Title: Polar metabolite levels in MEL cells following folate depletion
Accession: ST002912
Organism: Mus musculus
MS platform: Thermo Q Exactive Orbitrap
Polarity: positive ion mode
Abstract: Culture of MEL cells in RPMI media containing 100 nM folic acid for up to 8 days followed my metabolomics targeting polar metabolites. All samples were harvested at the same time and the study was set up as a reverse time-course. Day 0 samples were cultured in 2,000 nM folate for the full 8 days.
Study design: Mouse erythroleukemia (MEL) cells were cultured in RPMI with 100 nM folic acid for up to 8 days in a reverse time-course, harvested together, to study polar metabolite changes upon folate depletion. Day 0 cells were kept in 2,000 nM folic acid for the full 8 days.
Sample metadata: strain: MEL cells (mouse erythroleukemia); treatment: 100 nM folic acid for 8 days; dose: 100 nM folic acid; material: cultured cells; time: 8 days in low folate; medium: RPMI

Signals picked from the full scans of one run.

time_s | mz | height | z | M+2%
469 | 138.055 | 2.0e5 | - | -
469 | 939.781 | 1.3e5 | - | -
469 | 822.683 | 1.1e5 | - | -
469 | 576.410 | 8.0e4 | - | -
469 | 198.112 | 7.8e4 | - | -
469 | 143.040 | 6.6e4 | - | -
469 | 127.061 | 5.9e4 | - | -
469 | 133.133 | 5.8e4 | - | -
470 | 261.144 | 1.2e5 | - | -
470 | 269.076 | 8.0e4 | - | -
472 | 708.512 | 2.0e5 | - | -
472 | 200.164 | 1.9e5 | - | -
472 | 822.308 | 1.7e5 | 2 | -
472 | 148.097 | 1.5e5 | - | -
472 | 217.155 | 1.1e5 | - | -
472 | 234.982 | 7.7e4 | - | -
472 | 112.051 | 7.1e4 | - | -
472 | 129.102 | 6.2e4 | - | -
472 | 145.986 | 6.1e4 | - | -
472 | 172.097 | 5.8e4 | - | -
472 | 358.295 | 5.7e4 | - | -
472 | 173.128 | 5.5e4 | - | -
473 | 417.209 | 1.3e5 | 1 | -
474 | 369.213 | 2.9e5 | 1 | -
474 | 168.138 | 1.4e5 | - | -
474 | 289.248 | 1.2e5 | - | -
474 | 128.953 | 9.9e4 | - | -
474 | 151.096 | 9.7e4 | - | -
474 | 254.123 | 8.6e4 | - | -
474 | 364.136 | 8.1e4 | - | -
474 | 158.118 | 7.6e4 | - | -
474 | 116.075 | 7.5e4 | - | -
474 | 128.071 | 7.4e4 | - | -
474 | 224.059 | 7.2e4 | - | -
474 | 125.107 | 6.7e4 | - | -
474 | 168.077 | 5.9e4 | - | -
474 | 178.144 | 5.5e4 | - | -
476 | 222.043 | 5.8e4 | - | -
478 | 257.026 | 2.8e5 | 1 | -
478 | 405.570 | 1.6e5 | 2 | -
